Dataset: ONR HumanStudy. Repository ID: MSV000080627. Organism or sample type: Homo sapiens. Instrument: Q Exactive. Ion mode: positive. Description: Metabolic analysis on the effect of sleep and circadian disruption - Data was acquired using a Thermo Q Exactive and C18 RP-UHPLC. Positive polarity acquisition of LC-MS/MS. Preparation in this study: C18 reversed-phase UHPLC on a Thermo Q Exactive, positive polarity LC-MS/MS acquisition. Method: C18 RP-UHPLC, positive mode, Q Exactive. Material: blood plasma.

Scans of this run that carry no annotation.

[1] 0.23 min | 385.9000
strong (>30%): 80.9479 114.8931 191.0402 191.0767
medium (5-30%): 82.9449 96.9227 98.9196 112.8957 134.0206 200.0432 202.8894 203.0553 205.0586 219.0857
weak (<5%): 72.9628 74.0855 78.0169 90.9772 120.0044 122.9255 150.0150 180.9066 186.9134 218.9370 220.8977 273.0863 369.0049

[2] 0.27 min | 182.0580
strong (>30%): 182.0577
medium (5-30%): 125.0209
weak (<5%): 100.1119 136.0757 140.0681

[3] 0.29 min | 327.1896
strong (>30%): 80.9479 82.9449 96.9217 203.0526
medium (5-30%): 98.9189 135.0030 150.9766 162.9508 180.9045 214.1414 234.9811
weak (<5%): 90.9766 104.9924 112.8957 140.9036 144.1022 150.0136 160.0342 164.9297 166.0833 191.0400 200.8604 212.9989

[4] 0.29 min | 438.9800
strong (>30%): 403.0074
medium (5-30%): 80.9479 381.0235 404.0104
weak (<5%): 62.9820 82.9449 96.9217 112.8956 135.0028 199.9907 207.0141 255.0323

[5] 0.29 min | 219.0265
strong (>30%): 82.9449 85.0284 144.1019 162.0500
medium (5-30%): 80.9479 90.9765 145.1054 159.0504 160.0342 172.9521 177.0610 203.0540
weak (<5%): 60.0812 72.0809 83.0215 84.9597 86.0318 98.9190 154.9410 159.0651 174.0214 190.9635 219.0265

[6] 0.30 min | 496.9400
strong (>30%): 403.0074
medium (5-30%): 80.9479 82.9448 96.9217 112.8957 135.0045 207.0143 381.0229 404.0104 460.9658 462.9647
weak (<5%): 98.9202 114.8943 150.9769 164.9305 191.0401 196.8680 198.8623 199.9936 200.8592 203.0530 256.8246 258.8215 353.0279 461.9790

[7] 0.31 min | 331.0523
strong (>30%): 331.0527
medium (5-30%): 56.9652 82.9449 164.9301 199.0756 225.0544 243.0648 269.0437 287.0542 305.0645
weak (<5%): 80.9479 96.9217 98.9201 125.1073 135.0045 142.0194 142.9500 144.0353 164.0253 170.9449 172.0303 180.9062 181.0649 197.0624 200.0260 201.0579 203.0555 211.0697 217.0892 231.0683 234.9812 244.0714 245.0474 261.0755 287.1245 288.0580

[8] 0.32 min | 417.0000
strong (>30%): 381.0253
medium (5-30%): 199.9906 255.0321 323.0194 337.0351 359.0435 382.0283
weak (<5%): 62.9820 269.0477 353.0305

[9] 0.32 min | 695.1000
strong (>30%): 315.0795 337.0611 359.0433
medium (5-30%): 112.8969 199.9906 204.0245 269.0477 287.0584 316.0834 338.0647 360.0468 403.0074 695.0969
weak (<5%): 96.9226 104.1078 114.8944 132.0034 138.0524 203.0558 203.0768 217.0589 221.0900 247.0708 255.0331 257.0513 279.0599 293.0775 301.0420 358.9803 381.0234 404.0168

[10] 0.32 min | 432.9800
strong (>30%): 337.0609 396.9987
medium (5-30%): 135.0029 204.0243 315.0793 359.0432 398.0024 398.9981
weak (<5%): 80.9479 96.9227 132.0047 140.0700 203.0771 215.9673 269.0519 279.0562 375.0165

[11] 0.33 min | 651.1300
strong (>30%): 315.0788 359.0432
medium (5-30%): 269.0475 316.0823 360.0467
weak (<5%): 182.0423 287.0575

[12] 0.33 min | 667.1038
strong (>30%): 315.0785 375.0151
medium (5-30%): 316.0820 331.0527 376.0178 377.0157
weak (<5%): 285.0209 332.0559 353.0346

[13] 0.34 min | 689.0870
strong (>30%): 315.0786 353.0352
medium (5-30%): 315.0436 316.0823 337.0605 354.0393 355.0342 396.9978 689.0854
weak (<5%): 182.0423 257.0774 331.0574 398.0095 403.0136

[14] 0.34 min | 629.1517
strong (>30%): 337.0609
medium (5-30%): 204.0242 315.0785 338.0640
weak (<5%): 203.0766 247.0660 279.0552

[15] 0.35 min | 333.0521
strong (>30%): 164.9307 203.0524 214.0505 333.0519
medium (5-30%): 86.0971 142.9500 143.0332 226.0605 228.9493 244.0719 288.0617
weak (<5%): 56.9655 80.9485 96.9224 132.1035 132.9882 135.0043 149.0197 154.0854 170.9444 173.0438 180.8946 210.9374 215.0564 225.0559 237.0002 243.0684 247.0619 264.9884 270.0500 287.0580 289.0621 290.1052 291.0519 296.9376 306.0707

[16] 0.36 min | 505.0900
strong (>30%): 337.0609 375.0086
medium (5-30%): 176.0656 203.0796 204.0242 279.0602 338.0649 338.1226 359.0430
weak (<5%): 132.0049 138.0538 175.0479 221.0902 233.0535 287.0603 315.0718 331.0490 376.0186

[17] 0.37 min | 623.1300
strong (>30%): 287.0543 331.0441
medium (5-30%): 225.0545 243.0644 269.0435 305.0646 315.0787 332.0471 349.0551
weak (<5%): 199.0786 261.0795 288.0613 337.0665

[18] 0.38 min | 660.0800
strong (>30%): 315.0786
medium (5-30%): 316.0823 369.0026
weak (<5%): 182.0449 257.0776 276.1475 315.0265 315.0440

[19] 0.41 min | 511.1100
strong (>30%): 287.0546 331.0440
medium (5-30%): 96.9226 127.0883 176.0674 225.0573 243.0686 269.0469 302.0212 305.0699 332.0526 337.0653 381.0302
weak (<5%): 70.0656 74.9630 115.9223 120.0831 138.8514 199.9926

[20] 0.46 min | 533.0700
strong (>30%): 264.9876 324.0004
medium (5-30%): 210.0510 222.0439 236.9721 239.0129 240.0576 280.0152 325.0102 367.9925 369.0023 369.1188
weak (<5%): 91.9270 115.0596 158.9602 171.9443 196.9761 206.2128 207.9925 222.9566 251.9820 281.9925 282.9996 353.0319

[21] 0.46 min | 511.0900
strong (>30%): 112.0995 120.0807 166.0862 302.0184 346.0091
medium (5-30%): 121.0852 162.0102 167.0911 172.0312 174.0108 186.0467 210.0507 217.0299 230.0016 243.0071 258.0329 287.0586 303.0275 331.0449 345.9732 347.0190
weak (<5%): 70.0659 97.0766 99.0920 114.9359 116.9518 130.9673 132.9467 158.0151 202.0068 212.0271 230.0359 243.0683 261.0196 305.0652 396.9975

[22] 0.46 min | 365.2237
strong (>30%): 200.1452
medium (5-30%): 120.0807 166.0861 182.1345 199.1488 201.1487
weak (<5%): 142.1032 167.0897

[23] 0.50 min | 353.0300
strong (>30%): 353.0312
medium (5-30%): 134.9990 197.0787 215.0898 251.0122 265.0508 267.0462 309.0418 311.0398
weak (<5%): 90.9153 96.9580 123.9829 155.0523 165.9798 167.9734 205.1714 221.0540 247.0948 264.1893 275.8615 285.0580 293.0272 308.0877 309.0100 310.0437 337.0179

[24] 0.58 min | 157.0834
strong (>30%): 55.9348 97.0075 106.9919 125.0025 128.9507 146.9612 157.0834
medium (5-30%): 56.9652 70.0653 72.9373 74.9310 78.9970 88.9683 90.9475 107.9503 110.0712 112.0756 112.1132 115.9643 125.9611 126.9554 135.9454 153.9559
weak (<5%): 53.9398 58.0655 69.0706 70.9586 73.9456 105.9346 108.9582 111.0756 111.9693 114.9728 133.9762 140.0722 144.9679

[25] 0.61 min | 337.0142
strong (>30%): 197.0768 204.0247 215.0867 267.0443 311.0344
medium (5-30%): 116.9672 127.9840 132.0050 138.9753 139.9836 141.9998 170.0299 175.0468 195.0256 199.0586 203.0792 216.0897 233.0525 247.0686 249.0364 261.0488 268.0497 279.0612 285.0591 293.0284
weak (<5%): 74.0208 78.0287

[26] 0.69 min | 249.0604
strong (>30%): 249.0605
medium (5-30%): 203.9383 208.9437 226.9543
weak (<5%): 56.9129 116.0712 117.9886 137.0616 185.9302 188.0725 194.9466 200.9505 207.1117 225.9800 230.1419 233.0881

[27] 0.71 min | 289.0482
strong (>30%): 261.0539 279.0645
medium (5-30%): 56.9652 84.9598 174.0249 192.0359 215.0494 217.0648 235.0747 243.0475 261.0282 262.0577
weak (<5%): 85.0291 132.0823 233.0608 249.0633 280.0723

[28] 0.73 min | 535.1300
strong (>30%): 287.0540 331.0444
medium (5-30%): 188.0732 205.9467 217.1437 225.0574 243.0685 249.0611 269.0484 305.0700 332.0487
weak (<5%): 74.9162 120.0687 237.7646

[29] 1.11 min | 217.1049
strong (>30%): 194.9436 200.1281
medium (5-30%): 154.9415 172.9530 176.9354 190.9664 193.9480 195.9430 198.1155 212.9573 217.1050
weak (<5%): 72.0814 155.0719

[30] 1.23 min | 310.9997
strong (>30%): 224.0228 287.9843
medium (5-30%): 175.0354 178.0194 180.0347 196.0310 198.0471 206.0139 222.8004 241.0340 242.0353 269.9770 288.9906 305.9996
weak (<5%): 51.9147 56.9655 71.0861 95.9182 106.8654 159.8353
